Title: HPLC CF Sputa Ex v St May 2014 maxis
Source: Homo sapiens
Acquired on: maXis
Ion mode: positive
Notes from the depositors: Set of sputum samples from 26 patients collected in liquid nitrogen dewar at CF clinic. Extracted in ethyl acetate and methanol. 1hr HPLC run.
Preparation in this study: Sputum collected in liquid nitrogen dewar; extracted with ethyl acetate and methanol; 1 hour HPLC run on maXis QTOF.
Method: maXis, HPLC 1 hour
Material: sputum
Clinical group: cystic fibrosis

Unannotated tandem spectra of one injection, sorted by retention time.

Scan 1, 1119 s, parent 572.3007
VS 70-100%: 229.1557 | M 10-30%: 227.0692 / 230.1569 / 245.0785 | W 0-10%: 129.0703 / 129.1031 / 143.1205 / 159.0945 / 181.0631 / 185.0922 / 187.1444 / 199.0714 / 200.1393 / 201.1244 / 217.0861 / 227.1026 / 228.1339 / 229.1183 / 243.1348 / 246.0811 / 280.1334 / 298.1413

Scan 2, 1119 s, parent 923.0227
VS 70-100%: 789.9819 | S 30-70%: 179.1272 / 187.0721 / 202.1287 / 208.0597 / 217.0852 / 229.9230 / 230.0723 / 275.9688 / 282.1043 / 297.1677 / 408.8667 / 445.1606 / 565.9572 / 566.9485 / 584.3193 / 621.3089 / 677.9709 / 681.2485 / 698.2262 / 864.8467 / 916.1379

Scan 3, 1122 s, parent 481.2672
VS 70-100%: 481.2628 | M 10-30%: 120.0812 / 129.1026 / 136.0763 / 157.0939 / 187.1383 / 212.1478 / 366.1418 | W 0-10%: 132.1048 / 141.1042 / 173.1285 / 174.1277 / 181.0978 / 207.1126 / 217.1393 / 240.1337 / 278.1188 / 279.1490 / 308.1715 / 369.1767 / 371.1646 / 424.2688

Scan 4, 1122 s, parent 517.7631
VS 70-100%: 188.0724 | S 30-70%: 129.0995 / 136.0730 / 159.0924 / 187.1048 / 201.1272 / 205.0962 / 211.1344 / 215.1406 / 226.1164 / 229.1179 / 229.1560 / 263.1436 / 287.1474 / 300.1541 / 323.1661 / 395.4803 | M 10-30%: 173.1240 / 183.1472 / 230.1623 / 259.1173 / 286.1905

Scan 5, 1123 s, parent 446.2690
VS 70-100%: 173.1298 / 229.1561 | S 30-70%: 129.1026 / 155.1197 / 174.0884 / 184.0737 / 187.1067 / 201.1250 / 202.0830 / 269.1620 | M 10-30%: 143.0802 / 155.0486 / 156.0752 / 170.0596 / 171.1099 / 192.0714 / 212.1446 / 215.1368 / 240.1314 / 251.1514 / 253.1644 / 297.1503

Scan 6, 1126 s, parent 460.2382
VS 70-100%: 159.0905 / 199.1813 / 215.1412 / 229.1237 / 233.1134 | S 30-70%: 129.1024 / 130.0658 / 166.0878 / 182.0800 / 185.1273 / 185.1658 / 187.1081 / 201.1234 / 217.0793 / 227.1040 / 227.1786 / 229.1540 / 240.1301 / 245.1842 / 286.1396 / 330.1792 / 446.1635

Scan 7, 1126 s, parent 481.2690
VS 70-100%: 481.2621 | M 10-30%: 120.0838 / 129.1042 / 136.0764 / 143.1186 / 173.1285 / 183.1100 / 215.1410 | W 0-10%: 147.0733 / 147.1125 / 155.0869 / 155.1195 / 159.0899 / 166.0632 / 169.0904 / 169.1335 / 170.0587 / 183.1519 / 197.1317 / 212.1022 / 264.1712 / 407.2278

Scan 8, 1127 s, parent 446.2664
VS 70-100%: 120.0821 / 136.0768 / 229.1545 | S 30-70%: 129.0628 / 129.1035 / 169.1368 / 173.1277 / 174.0919 / 183.0744 / 184.0728 / 187.1049 / 197.1302 / 201.1261 / 202.0896 / 214.1548 / 215.1013 / 215.1405 / 216.1486 / 229.1239 / 284.1304 / 311.1180 / 339.0684

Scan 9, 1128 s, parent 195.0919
VS 70-100%: 138.0662 / 138.9610 | S 30-70%: 117.0529 / 120.9534 / 123.0434 / 139.9520 / 174.9722 | M 10-30%: 59.0012 / 119.9229 / 122.8475 / 129.9921 / 136.0554 / 139.0731 / 140.0668 / 140.9608 / 142.0766 / 149.0112 / 150.9545 / 154.0039 / 158.9711 / 172.0716 / 174.9897

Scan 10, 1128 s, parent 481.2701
VS 70-100%: 481.2632 | M 10-30%: 120.0825 / 129.1023 / 136.0785 / 228.1380 | W 0-10%: 132.1028 / 137.0810 / 159.0971 / 166.0883 / 168.0949 / 172.1049 / 183.1493 / 186.1272 / 188.0738 / 201.1220 / 205.1107 / 211.1114 / 229.1544 / 240.1284 / 249.1236 / 255.1444 / 320.1881

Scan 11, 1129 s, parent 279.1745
VS 70-100%: 120.0830 | S 30-70%: 94.8633 / 118.0381 / 121.0833 / 127.0982 / 132.0960 / 139.1224 / 149.9839 / 153.0297 / 159.0890 / 179.9722 / 180.9907 / 184.1387 / 194.0219 / 198.9282 / 204.0868 / 211.0728 / 216.9261 / 216.9466 / 234.9504 / 237.0343 / 256.0953

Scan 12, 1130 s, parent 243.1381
VS 70-100%: 140.0024 / 148.0200 | S 30-70%: 55.0319 / 120.0775 / 129.0619 / 134.0979 / 141.0049 / 148.9454 / 153.9570 / 154.0202 / 154.9628 / 156.0886 / 164.0654 / 175.0105 / 185.0192 / 186.0267 / 193.0647 / 194.9091 / 194.9369 / 198.0194 / 198.9270 / 223.0410

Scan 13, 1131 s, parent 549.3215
VS 70-100%: 132.1009 / 203.1378 / 215.1398 / 245.1886 / 371.1912 | S 30-70%: 120.0784 / 129.1027 / 130.0678 / 159.0942 / 166.0575 / 173.1270 / 183.1466 / 189.0883 / 199.0710 / 201.1259 / 217.0837 / 270.1496 / 318.1460 / 354.1654 / 369.1833 / 370.1708 / 509.2896

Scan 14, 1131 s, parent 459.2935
VS 70-100%: 189.0878 / 201.1229 | S 30-70%: 129.1019 / 132.1021 / 143.1181 / 154.0500 / 171.0801 / 173.1290 / 183.1097 / 184.1076 / 198.0908 / 200.1427 / 215.1399 / 217.0859 / 229.1244 / 235.1182 / 243.1380 / 245.1856 / 258.1401 | M 10-30%: 157.1150 / 171.1129 / 231.1781

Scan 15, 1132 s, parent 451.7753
VS 70-100%: 129.1036 / 302.1701 / 386.1777 | S 30-70%: 120.0819 / 132.1029 / 171.1143 / 173.1299 / 183.1464 / 185.1302 / 187.1098 / 187.1451 / 191.1201 / 201.1247 / 219.1114 / 226.1208 / 228.1342 / 229.1572 / 235.1075 / 243.1505 / 245.1282 / 271.1424 / 299.2193

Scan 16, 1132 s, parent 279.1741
VS 70-100%: 120.0807 | M 10-30%: 121.0837 / 128.0722 / 134.9429 / 136.0831 / 149.0791 / 155.9755 / 159.0922 / 166.0904 / 168.0593 / 169.0421 / 175.0789 / 183.9146 / 188.0309 / 198.9280 / 210.1197 / 216.9415 / 234.9479 / 238.0854 / 271.1381 | W 0-10%: 134.0933 / 179.0211

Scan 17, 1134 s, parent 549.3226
VS 70-100%: 201.1245 / 302.1355 | S 30-70%: 129.1030 / 132.1034 / 136.0744 / 159.0941 / 173.0945 / 173.1306 / 189.0884 / 203.1422 / 215.1405 / 245.1872 / 258.1429 / 263.1429 / 267.1355 / 303.1392 / 318.1426 / 336.1560 / 354.1688 / 369.1811 / 371.1940 / 527.3140

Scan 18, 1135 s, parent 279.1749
VS 70-100%: 120.0808 | S 30-70%: 198.9310 / 234.9510 | M 10-30%: 115.0672 / 121.0852 / 121.9941 / 137.0336 / 144.0816 / 160.0654 / 169.0826 / 173.1292 / 180.0709 / 195.0925 / 198.9047 / 200.0506 / 201.1263 / 206.8915 / 208.0572 / 213.0500 / 216.0660 / 216.9403 / 238.0334

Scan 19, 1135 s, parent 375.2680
VS 70-100%: 158.1198 | S 30-70%: 120.0811 / 215.1402 | M 10-30%: 116.0703 / 116.1004 / 143.1154 / 157.1345 / 160.0938 / 167.0854 / 171.1102 / 173.1296 / 181.1064 / 183.0942 / 184.1171 / 195.0784 / 197.1277 / 201.1209 / 203.1437 / 213.0912 / 233.1384 / 243.1328 / 347.1381

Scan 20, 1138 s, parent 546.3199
VS 70-100%: 173.0919 / 215.1401 / 302.1371 | S 30-70%: 132.0994 / 145.0979 / 197.1320 / 201.1245 | M 10-30%: 120.0792 / 129.1052 / 130.0657 / 155.0804 / 159.0866 / 166.0826 / 173.1285 / 201.0910 / 203.1432 / 216.1378 / 245.1883 / 258.1106 / 277.0957 / 284.1227 / 303.1443

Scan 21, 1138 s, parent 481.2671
VS 70-100%: 481.2626 | M 10-30%: 129.1031 | W 0-10%: 120.0801 / 130.1059 / 136.0742 / 138.0596 / 155.0811 / 166.0872 / 170.0560 / 191.0696 / 197.1266 / 202.0845 / 203.0991 / 207.1174 / 215.1384 / 217.0773 / 226.1160 / 226.1608 / 243.1376 / 279.1792 / 329.1929 / 353.2143

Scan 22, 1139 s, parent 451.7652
VS 70-100%: 173.1295 | M 10-30%: 129.1014 / 201.1262 / 229.1553 / 254.1617 / 279.1607 / 401.2312 | W 0-10%: 158.1191 / 166.0857 / 174.1327 / 200.1375 / 228.1389 / 237.1325 / 284.1540 / 293.1634 / 302.1719 / 339.1249 / 342.6993 / 351.7024 / 352.2069 / 373.2367 / 402.2278

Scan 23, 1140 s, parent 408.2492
VS 70-100%: 229.1563 | S 30-70%: 120.0783 / 130.0669 / 131.0744 / 146.0327 / 159.0811 / 167.0661 / 185.0945 / 187.1098 / 201.1236 / 231.1222 / 240.1332 / 243.0414 / 253.1096 / 275.1219 / 328.2343 / 339.2038 / 367.2448 / 369.2500 / 371.2319 / 384.1848 / 398.2279

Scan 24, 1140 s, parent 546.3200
VS 70-100%: 173.0942 / 201.1257 / 215.1391 / 302.1370 | S 30-70%: 120.0807 / 136.0759 / 159.0831 / 183.0780 / 183.1557 / 185.1707 / 197.1248 / 213.0899 / 240.1066 / 240.1353 / 243.1325 / 245.1848 / 249.1219 / 301.1186 / 308.0957 | M 10-30%: 132.1009 / 298.1698 / 308.1752

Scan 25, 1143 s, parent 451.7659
VS 70-100%: 173.1292 | M 10-30%: 174.1337 / 201.1239 / 254.1618 | W 0-10%: 120.0823 / 128.1056 / 136.0754 / 158.1203 / 199.0769 / 205.1151 / 229.1539 / 233.1694 / 255.1638 / 279.1631 / 293.1603 / 302.1699 / 342.6945 / 351.7026 / 352.2018 / 384.2041 / 401.2313 / 429.2273

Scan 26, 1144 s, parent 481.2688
VS 70-100%: 481.2648 | M 10-30%: 120.0811 / 243.1354 | W 0-10%: 126.0572 / 129.1027 / 136.0796 / 157.1324 / 166.0530 / 166.0856 / 173.1324 / 185.1013 / 197.1279 / 201.1279 / 213.0819 / 232.1252 / 253.0899 / 314.1970 / 317.1548 / 338.0946 / 368.1372 / 386.1704 / 430.2153

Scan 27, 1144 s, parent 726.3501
VS 70-100%: 129.1015 | S 30-70%: 226.1146 / 233.1605 / 240.1386 / 244.1313 / 294.1794 | M 10-30%: 183.1105 / 187.1473 / 215.1399 / 229.1530 / 258.1458 / 268.1311 / 279.1395 / 325.1846 / 373.1701 / 373.1992 / 423.2216 / 429.2755 / 491.2356 / 657.3062 / 723.3365 / 726.3596

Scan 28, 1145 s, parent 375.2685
VS 70-100%: 158.1187 | M 10-30%: 116.1068 / 186.1484 / 187.1080 / 197.1297 / 215.1391 | W 0-10%: 116.0700 / 120.0765 / 125.0968 / 127.0756 / 132.1009 / 143.1161 / 159.1207 / 174.1518 / 195.1367 / 203.1395 / 216.1427 / 225.1233 / 243.1378 / 245.1866 / 289.0999 / 300.2197

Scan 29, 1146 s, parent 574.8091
VS 70-100%: 166.0877 | S 30-70%: 120.0804 | M 10-30%: 129.0664 / 129.1025 / 132.1014 / 145.0658 / 167.0898 / 185.0919 / 187.0904 / 201.1232 / 224.1077 / 227.0692 / 243.1308 / 279.1725 / 341.1821 / 363.6980 / 406.2357 / 420.2336 / 420.7447 / 478.2616 / 502.7789 / 503.2747

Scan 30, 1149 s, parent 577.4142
VS 70-100%: 201.1227 / 230.0783 | S 30-70%: 120.0823 / 126.0883 / 129.1056 / 136.0751 / 141.0662 / 159.0927 / 159.1180 / 166.0863 / 185.0945 / 197.1369 / 202.0851 / 203.0708 / 210.0925 / 226.1175 / 249.0932 / 259.1076 / 279.1328 / 314.0970 / 358.1644 / 516.2470

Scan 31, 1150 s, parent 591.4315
VS 70-100%: 120.0828 / 129.1025 / 136.0785 / 159.0905 / 187.1077 / 222.0873 / 249.1342 / 262.1226 / 332.1282 | S 30-70%: 158.1175 / 159.0714 / 171.1129 / 173.0917 / 181.0915 / 195.1146 / 201.0797 / 201.1284 / 203.1390 / 215.1367 / 229.1526 / 259.1060 / 263.1021

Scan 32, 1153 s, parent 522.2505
VS 70-100%: 143.1189 / 203.0853 / 260.1075 | S 30-70%: 127.0874 / 175.0897 | M 10-30%: 120.0809 / 130.0676 / 133.0858 / 136.0770 / 150.0595 / 157.0602 / 159.0929 / 171.1138 / 189.0712 / 201.1237 / 202.1319 / 204.0849 / 215.1378 / 263.1453 / 272.1585 / 289.1169 / 410.1182

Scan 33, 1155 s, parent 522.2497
VS 70-100%: 203.0861 / 260.1079 | S 30-70%: 127.0874 / 143.1172 / 175.0905 | M 10-30%: 120.0818 / 150.0579 / 166.0853 / 171.1142 / 177.1055 / 187.1464 / 199.0535 / 201.1236 / 216.0969 / 217.1324 / 229.1180 / 242.0982 / 244.0900 / 247.1365 / 260.1469 / 261.0846 / 410.1092

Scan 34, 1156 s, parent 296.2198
VS 70-100%: 120.0841 / 142.0893 / 197.1249 / 214.9186 / 237.0412 | S 30-70%: 64.0871 / 110.0715 / 130.0667 / 143.1402 / 148.0102 / 156.0586 / 158.9809 / 160.9602 / 161.0661 / 170.0636 / 179.1193 / 214.0798 / 224.0875 / 258.0876 / 260.0687 / 271.1346 / 293.1429

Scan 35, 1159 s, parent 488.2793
VS 70-100%: 201.1241 | S 30-70%: 242.1513 / 243.1349 | M 10-30%: 132.1020 / 141.1017 / 197.1291 / 199.0720 / 202.1277 / 229.1195 | W 0-10%: 155.0813 / 156.1023 / 167.0875 / 171.1113 / 173.1296 / 183.1136 / 187.0702 / 215.1383 / 225.1239 / 245.0766 / 260.1612 / 270.1415 / 338.0910

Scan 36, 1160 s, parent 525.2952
VS 70-100%: 129.1023 / 201.1254 | S 30-70%: 120.0799 / 143.1209 / 155.0793 / 156.0748 / 159.0931 / 173.0974 / 173.1276 / 200.1464 / 203.0876 / 213.0833 / 215.1371 / 217.0839 / 228.1319 / 231.1218 / 243.1341 / 244.0919 / 253.0796 / 260.1138 / 483.2187 / 491.1867

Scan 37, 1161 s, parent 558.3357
VS 70-100%: 215.1407 / 243.1333 | S 30-70%: 120.0809 / 129.1028 / 132.1021 / 229.1538 / 242.1505 / 279.1769 / 311.1746 / 316.1144 | M 10-30%: 130.0840 / 187.1089 / 197.1320 / 200.1094 / 201.1249 / 217.1203 / 229.1238 / 245.1863 / 283.1411 / 284.1413 / 338.2063 / 357.1787

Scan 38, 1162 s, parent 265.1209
VS 70-100%: 120.0834 / 185.0329 / 198.9328 / 225.0605 | S 30-70%: 119.0687 / 128.0700 / 130.9210 / 133.0477 / 140.0052 / 157.0326 / 168.9223 / 170.0017 / 175.0921 / 184.0445 / 188.0446 / 194.0358 / 213.0370 / 214.0444 / 224.0385 / 226.0909 / 234.9420 / 239.0748

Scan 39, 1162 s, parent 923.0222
VS 70-100%: 923.0110 | S 30-70%: 789.9918 | M 10-30%: 187.1105 / 215.1425 / 229.1568 / 231.1753 / 287.1351 / 321.9293 / 398.1688 / 677.9781 / 678.0168 | W 0-10%: 120.0789 / 175.0764 / 186.0903 / 270.1178 / 285.1712 / 370.1791 / 437.2260 / 463.2166 / 565.9571 / 612.4028 / 621.3279

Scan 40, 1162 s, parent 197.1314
VS 70-100%: 138.9529 / 156.9655 | S 30-70%: 49.0622 / 120.9538 / 122.9493 / 140.9594 / 141.9581 / 168.9663 / 174.9768 | M 10-30%: 48.9689 / 60.9228 / 110.9831 / 116.9776 / 117.9366 / 126.0238 / 157.9649 / 158.9728 / 160.9604 / 175.0737 / 177.9798 / 178.9892 / 194.9092

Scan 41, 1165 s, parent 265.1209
VS 70-100%: 120.0793 / 216.9396 | S 30-70%: 86.8701 / 122.0333 / 123.0503 / 128.0722 / 138.0362 / 149.0160 / 151.0936 / 151.9985 / 156.0587 / 163.0813 / 170.0565 / 179.0556 / 188.0281 / 188.1045 / 194.0246 / 202.0494 / 202.1115 / 206.9886 / 229.0964 / 252.1552

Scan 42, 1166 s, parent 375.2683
VS 70-100%: 158.1176 | M 10-30%: 120.0803 / 159.1263 / 186.1506 / 197.1296 / 263.1353 / 299.1019 | W 0-10%: 116.1087 / 129.1015 / 132.1011 / 138.0245 / 159.0900 / 169.1306 / 217.1369 / 243.0892 / 259.1094 / 270.1306 / 271.0907 / 273.0831 / 300.2155 / 322.1137 / 323.0851

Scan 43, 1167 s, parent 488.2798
VS 70-100%: 203.1405 / 243.1355 | S 30-70%: 201.1246 / 245.0753 / 284.1265 / 358.1645 / 390.2395 / 486.2528 | M 10-30%: 173.0918 / 197.1308 / 215.1387 / 229.1189 / 244.0944 / 244.1361 / 247.1204 / 256.1248 / 297.2165 / 340.1516 / 357.1785 / 369.2135 / 485.1652 / 485.2542

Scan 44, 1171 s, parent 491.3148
VS 70-100%: 217.0824 / 279.1709 / 284.1264 | S 30-70%: 120.0811 / 129.1057 / 132.1015 / 189.0900 / 197.1307 / 201.1248 / 207.1090 / 215.1387 / 229.1216 / 243.1362 / 263.1398 / 295.1712 | M 10-30%: 173.1310 / 187.1096 / 230.1105 / 249.1300 / 357.1553 / 383.2781 / 468.3652

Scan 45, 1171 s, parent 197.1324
VS 70-100%: 120.9544 / 138.9539 / 174.9693 | S 30-70%: 121.9477 / 122.9532 / 140.9584 / 156.9655 / 158.9765 / 191.8923 | M 10-30%: 49.9914 / 116.9291 / 119.9272 / 124.9456 / 132.9285 / 138.0502 / 140.9813 / 150.9533 / 151.0570 / 168.9713 / 177.0524 / 182.9210 / 186.8603

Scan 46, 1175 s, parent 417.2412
VS 70-100%: 201.1245 | M 10-30%: 120.0802 / 132.1017 / 143.1179 / 183.1138 / 189.1242 / 202.1248 / 225.1250 | W 0-10%: 126.0861 / 129.1038 / 138.0922 / 141.1058 / 156.1032 / 157.1268 / 165.0500 / 176.0642 / 181.0647 / 184.1006 / 185.1214 / 213.0849 / 241.0552 / 363.1863

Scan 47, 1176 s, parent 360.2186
VS 70-100%: 201.1249 | S 30-70%: 141.1021 / 156.1007 | M 10-30%: 138.0540 / 138.0956 / 157.1097 / 159.0901 / 166.0895 / 183.1147 / 184.1001 / 202.1328 / 203.1254 / 228.1673 / 283.0697 / 287.0749 | W 0-10%: 118.0661 / 173.1295 / 206.0028 / 207.1373 / 231.8947 / 248.1297 / 265.0423

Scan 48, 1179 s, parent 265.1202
VS 70-100%: 120.0817 / 139.9993 / 160.1086 | S 30-70%: 120.0077 / 122.9928 / 130.0657 / 136.0089 / 151.0691 / 155.9990 / 156.1040 / 159.0862 / 165.0627 / 188.0743 / 191.0666 / 193.0866 / 205.1303 / 209.0677 / 218.0607 / 220.1445 / 223.0571 / 251.0889 / 257.0823

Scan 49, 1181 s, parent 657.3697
VS 70-100%: 657.3706 | S 30-70%: 120.0821 / 130.0813 / 155.0812 / 157.0959 / 173.0898 / 183.1305 / 183.1490 / 203.1191 / 205.1014 / 215.1396 / 225.1281 / 228.1339 / 229.1187 / 229.1570 / 279.1342 / 286.1267 / 326.1844 / 328.1923 / 332.1667 / 387.1846 / 415.2216

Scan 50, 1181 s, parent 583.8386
VS 70-100%: 200.1040 | S 30-70%: 183.0794 / 189.1236 / 212.1016 / 215.1387 / 229.1198 / 229.1497 / 297.1931 / 299.1689 / 325.1856 / 385.2202 / 398.2377 / 413.2139 / 453.2457 | M 10-30%: 242.1514 / 297.1623 / 317.1817 / 327.2038 / 410.2726 / 454.2574 / 524.2834 / 526.3040

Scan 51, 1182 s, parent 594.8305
VS 70-100%: 200.1030 | S 30-70%: 172.1099 / 183.0770 / 387.1346 | M 10-30%: 129.1026 / 133.1004 / 136.0717 / 143.1214 / 159.0900 / 189.1257 / 201.1208 / 212.1065 / 228.1405 / 243.1281 / 245.1305 / 299.1729 / 314.1369 / 325.1523 / 327.1651 / 388.1373 / 415.1955 / 481.2759

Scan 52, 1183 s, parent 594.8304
VS 70-100%: 183.0768 / 200.1046 | S 30-70%: 133.0867 / 172.1060 / 187.1438 / 189.1266 / 215.1366 / 222.0889 / 240.0954 / 288.1356 / 352.1362 / 387.1340 / 527.2253 | M 10-30%: 155.0805 / 242.1474 / 257.1220 / 260.0998 / 314.1523 / 314.1824 / 342.1747 / 386.2240 / 548.2797

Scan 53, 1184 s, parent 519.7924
VS 70-100%: 201.1246 / 215.1366 / 235.1197 | S 30-70%: 129.1035 / 132.1017 / 166.0909 / 171.1151 / 197.1250 / 229.1493 / 243.1358 / 245.0781 / 277.1146 / 279.1685 / 386.4663 / 398.1881 | M 10-30%: 143.1203 / 159.0905 / 173.1271 / 199.1790 / 229.1154 / 294.1503 / 295.1743

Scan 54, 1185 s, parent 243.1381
VS 70-100%: 130.0669 | S 30-70%: 123.0238 / 125.9724 / 136.0924 / 137.9171 / 138.0339 / 148.0056 / 165.9889 / 168.1014 / 169.0951 / 172.0324 / 173.1063 / 175.0763 / 176.9387 / 179.1169 / 179.8228 / 179.9935 / 184.0253 / 185.9698 / 216.0484 / 217.0813 / 236.9424

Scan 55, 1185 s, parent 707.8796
VS 70-100%: 415.2564 | S 30-70%: 185.0939 / 187.1445 / 215.1391 / 231.1711 / 280.1692 | M 10-30%: 120.0789 / 167.0848 / 216.1447 / 244.0944 / 252.1693 / 270.1834 / 298.1755 / 299.1825 / 302.1728 / 314.1512 / 325.1496 / 359.1204 / 416.2601 / 430.1560 / 483.3013 / 583.8082

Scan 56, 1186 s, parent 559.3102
VS 70-100%: 325.1515 | S 30-70%: 116.0683 / 118.0811 / 120.0820 / 131.1167 / 143.1213 / 159.0909 / 168.0747 / 186.0930 / 201.1185 / 213.1647 / 229.1559 / 233.1521 / 243.1120 / 248.1412 / 263.1349 / 297.1577 / 299.1713 / 327.2026 / 339.1607 / 432.2208 / 442.2252

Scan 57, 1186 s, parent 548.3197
VS 70-100%: 189.1242 / 325.1539 | S 30-70%: 159.0934 / 200.1013 / 201.1255 / 212.1019 / 215.1359 / 229.1568 / 280.1688 / 297.1558 / 299.1712 / 317.1828 / 325.1877 / 342.1811 / 342.2101 / 390.2281 / 453.2486 / 455.2593 | M 10-30%: 129.1040 / 316.1850 / 333.6902 / 410.2444

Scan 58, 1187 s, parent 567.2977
VS 70-100%: 120.0807 / 182.0840 / 187.1432 / 189.0881 / 229.1184 / 229.1587 / 239.1078 / 263.1324 | S 30-70%: 136.0735 / 165.0552 / 177.0992 / 186.1217 / 209.1024 / 217.0800 / 230.1254 / 231.1726 / 243.1398 / 244.1649 / 296.1921 / 334.1508 / 383.1918 / 567.2964

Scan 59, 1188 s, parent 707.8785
VS 70-100%: 187.1439 / 215.1393 | S 30-70%: 167.0825 / 185.0933 / 231.1692 / 302.1696 / 415.2564 / 416.2528 | M 10-30%: 157.0948 / 183.1147 / 202.1207 / 216.1460 / 217.1413 / 233.1467 / 242.1526 / 263.1395 / 298.1768 / 313.1161 / 359.1179 / 428.2406 / 430.1600 / 562.3226

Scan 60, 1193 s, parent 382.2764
VS 70-100%: 158.1193 | M 10-30%: 132.1008 / 187.1094 / 200.1668 / 201.1268 / 213.1561 / 227.1002 / 233.1793 / 240.1056 / 263.0888 / 285.0840 / 326.1674 | W 0-10%: 128.0724 / 136.0770 / 197.1340 / 199.1110 / 225.1978 / 226.0474 / 262.1588 / 263.0150 / 271.1284 / 349.0487

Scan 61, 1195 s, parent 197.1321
VS 70-100%: 120.9524 / 138.9512 | S 30-70%: 122.9475 / 139.9528 / 140.9577 / 156.9608 / 174.9750 | M 10-30%: 85.1183 / 98.8631 / 116.9302 / 120.0860 / 127.0234 / 130.0713 / 134.9445 / 140.0243 / 140.0408 / 144.8917 / 153.9988 / 158.9688 / 176.0352 / 176.9915 / 194.0981

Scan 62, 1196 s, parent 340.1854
VS 70-100%: 116.0724 / 120.0823 / 163.0756 / 183.1134 / 197.1322 | S 30-70%: 84.9057 / 131.0051 / 178.0273 / 193.9414 / 225.1677 / 241.1116 / 253.0855 / 254.1101 / 256.0027 / 272.0096 / 276.9215 / 278.0376 / 286.1113 / 293.1676 / 296.1198 / 303.2590 / 313.1692

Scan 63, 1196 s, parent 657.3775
VS 70-100%: 229.1198 / 657.3734 | S 30-70%: 129.1002 / 132.0998 / 158.0947 / 166.0859 / 173.0942 / 201.1234 / 226.1184 / 229.1585 / 301.1598 / 302.1378 / 316.1533 / 342.1898 | M 10-30%: 120.0810 / 159.0915 / 185.1265 / 199.1734 / 205.1023 / 268.1664 / 343.1187 / 457.1425
